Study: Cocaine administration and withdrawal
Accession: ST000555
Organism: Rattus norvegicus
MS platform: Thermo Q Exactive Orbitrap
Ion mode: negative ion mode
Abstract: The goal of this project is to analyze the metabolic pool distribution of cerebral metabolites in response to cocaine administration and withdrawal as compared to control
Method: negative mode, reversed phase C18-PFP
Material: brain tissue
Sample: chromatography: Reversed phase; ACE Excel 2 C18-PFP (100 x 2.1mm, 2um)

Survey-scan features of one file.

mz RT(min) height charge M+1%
474.6 5.24 8.2e4 - -
591.3 5.24 5.9e4 - -
237.2 5.24 5.3e4 1 23
441.2 5.24 3.9e4 1 28
213.2 5.25 1.3e7 1 15
299.3 5.25 7.0e5 1 26
258.9 5.25 9.0e4 - -
872.6 5.25 4.7e4 - -
862.2 5.25 4.6e4 - -
426.4 5.25 3.6e4 - -
886.6 5.25 6.0e4 - -
398.9 5.26 2.0e5 1 24
233.2 5.26 5.2e4 - -
385.0 5.26 4.7e4 1 27
275.2 5.27 2.2e6 1 18
398.3 5.27 4.4e4 - -
311.2 5.28 5.7e5 1 20
395.0 5.28 5.7e4 1 14
287.2 5.28 4.2e4 - -
263.2 5.28 3.9e4 - -
251.2 5.29 3.5e6 1 16
239.2 5.29 8.0e5 1 18
291.2 5.29 4.1e4 - -
617.3 5.29 6.4e5 1 29
518.2 5.29 7.5e4 1 30
810.7 5.29 5.2e4 - -
254.4 5.30 2.0e6 - -
593.4 5.30 7.3e5 1 30
470.1 5.30 4.0e4 - -
421.3 5.30 3.7e4 - -
888.0 5.30 6.1e4 - -
848.3 5.30 5.0e4 - -
227.2 5.31 8.2e6 1 16
273.0 5.31 1.1e5 - -
494.2 5.31 9.4e4 - -
301.2 5.32 2.1e7 1 21
569.3 5.32 6.3e5 1 25
578.7 5.32 4.0e5 - -
322.9 5.32 1.8e5 - -
577.9 5.32 1.7e5 - -
346.5 5.32 1.3e5 - -
385.0 5.32 5.5e4 - -
674.7 5.32 3.7e4 1 43
277.2 5.32 1.6e7 1 20
861.5 5.32 6.1e4 - -
902.3 5.32 5.0e4 - -
622.9 5.32 3.8e4 - -
530.8 5.33 6.2e5 1 28
325.3 5.33 5.4e5 1 33
265.3 5.33 2.1e5 1 10
555.9 5.33 1.1e5 1 35
409.0 5.33 3.8e4 - -
253.2 5.34 7.6e7 1 18
298.8 5.34 7.4e5 1 23
875.3 5.34 1.7e5 - -
529.8 5.34 1.1e5 - -
446.5 5.34 5.9e4 - -
553.4 5.34 5.5e4 - -
403.6 5.34 5.5e4 - -
850.2 5.34 4.9e4 - -
285.3 5.34 4.9e4 - -
544.1 5.34 4.8e4 - -
813.1 5.34 4.6e4 - -
544.9 5.34 4.0e4 - -
506.8 5.34 7.5e6 1 37
496.0 5.34 1.3e5 - -
684.5 5.34 4.9e4 1 47
641.5 5.34 4.9e4 - -
365.4 5.34 4.7e4 - -
351.0 5.34 3.5e4 - -
241.3 5.35 3.6e6 1 17
619.4 5.35 1.2e6 1 27
495.3 5.35 1.6e5 - -
520.3 5.35 1.2e5 1 24
700.5 5.35 6.2e4 - -
860.0 5.35 5.9e4 - -
287.0 5.35 3.7e4 - -
595.3 5.36 2.0e6 1 31
875.0 5.36 9.1e4 - -
889.3 5.36 9.0e4 - -
235.2 5.36 4.2e4 - -
901.7 5.36 3.9e4 - -
327.2 5.37 2.4e6 1 23
848.3 5.37 6.6e4 - -
315.2 5.37 4.9e4 - -
303.3 5.38 2.2e7 1 19
481.4 5.38 8.7e5 1 30
607.0 5.38 4.5e5 - -
606.2 5.38 3.2e5 - -
648.8 5.38 1.1e5 1 23
630.7 5.38 9.2e4 - -
631.6 5.38 8.7e4 - -
636.3 5.38 5.0e4 - -
863.5 5.38 4.6e4 - -
279.3 5.38 5.4e7 1 18
558.8 5.38 5.5e6 1 23
582.8 5.38 2.2e6 1 32
324.9 5.38 5.5e5 - -
557.8 5.38 4.7e5 - -
607.9 5.38 3.4e5 - -
581.5 5.38 3.3e5 - -
339.3 5.38 2.9e5 1 35
605.4 5.38 1.5e5 - -
348.9 5.38 1.4e5 1 26
638.4 5.38 1.3e5 - -
593.3 5.38 6.2e4 - -
761.5 5.38 5.2e4 - -
635.1 5.38 5.2e4 - -
717.8 5.38 4.6e4 1 72
361.2 5.38 4.0e4 - -
447.5 5.38 3.8e4 - -
377.0 5.38 3.8e4 - -
674.3 5.38 3.7e4 - -
348.3 5.39 5.7e4 - -
633.0 5.39 4.3e4 - -
392.0 5.39 4.0e4 - -
291.3 5.40 1.2e5 1 16
860.4 5.40 6.2e4 - -
313.1 5.40 5.1e4 - -
267.3 5.40 4.2e6 1 17
546.8 5.40 1.8e5 - -
221.2 5.40 7.9e4 - -
857.5 5.40 6.3e4 - -
534.9 5.40 6.0e4 - -
596.7 5.40 4.8e4 - -
329.3 5.41 1.1e7 1 24
374.8 5.41 8.6e4 1 26
660.0 5.41 4.6e4 - -
571.5 5.41 4.0e4 - -
423.1 5.41 3.6e4 - -
381.3 5.41 3.5e4 - -
888.2 5.41 6.6e4 - -
890.2 5.41 4.4e4 - -
351.3 5.42 2.5e5 1 27
286.4 5.42 1.1e5 - -
584.6 5.42 5.4e4 - -
305.3 5.43 7.8e6 1 22
522.3 5.43 6.3e5 1 24
560.5 5.43 4.4e5 - -
660.9 5.43 8.8e4 - -
810.6 5.43 7.7e4 - -
598.4 5.43 7.2e4 - -
534.6 5.43 6.7e4 - -
610.8 5.43 6.2e4 - -
682.6 5.43 5.6e4 1 52
878.2 5.43 5.5e4 - -
544.4 5.43 4.5e4 - -
628.5 5.43 3.9e4 - -
459.4 5.43 3.7e4 - -
255.3 5.43 7.0e7 1 17
510.9 5.43 7.1e6 1 34
300.9 5.43 9.6e5 1 25
510.0 5.43 7.9e5 - -
597.4 5.43 2.4e5 1 53
848.5 5.43 9.4e4 - -
886.4 5.43 6.3e4 - -
533.3 5.43 6.0e4 - -
288.1 5.43 5.7e4 - -
940.7 5.43 5.2e4 - -
700.9 5.43 4.8e4 1 38
606.9 5.43 3.8e4 - -
353.2 5.44 7.8e4 - -
588.4 5.44 5.0e4 - -
903.2 5.44 4.5e4 - -
918.5 5.44 4.5e4 - -
354.0 5.44 3.5e4 - -
359.4 5.44 3.5e4 1 40
473.4 5.45 1.9e6 1 32
293.3 5.45 1.6e5 - -
536.6 5.45 2.8e5 1 47
498.4 5.45 1.7e5 - -
586.9 5.45 1.2e5 1 27
672.7 5.45 4.4e4 - -
267.3 5.46 2.9e5 1 23
379.1 5.46 8.9e4 - -
393.9 5.46 7.1e4 - -
952.6 5.46 5.1e4 - -
439.4 5.46 3.7e4 - -
927.4 5.46 3.7e4 - -
281.3 5.47 8.8e7 1 21
562.9 5.47 1.6e7 1 29
562.1 5.47 2.0e6 - -
327.0 5.47 1.3e6 1 11
326.2 5.47 3.5e5 - -
861.5 5.47 1.5e5 - -
902.4 5.47 8.6e4 - -
285.6 5.47 6.7e4 - -
664.6 5.47 6.0e4 - -
299.5 5.47 4.6e4 - -
347.3 5.47 4.5e4 - -
719.7 5.47 4.3e4 - -
223.3 5.47 4.1e4 - -
863.1 5.47 3.7e4 - -
550.6 5.47 1.5e5 - -
641.4 5.47 1.2e5 1 15
365.1 5.47 1.0e5 - -
373.0 5.47 6.1e4 - -
585.6 5.47 5.6e4 - -
627.1 5.47 5.3e4 - -
321.3 5.47 4.9e4 - -
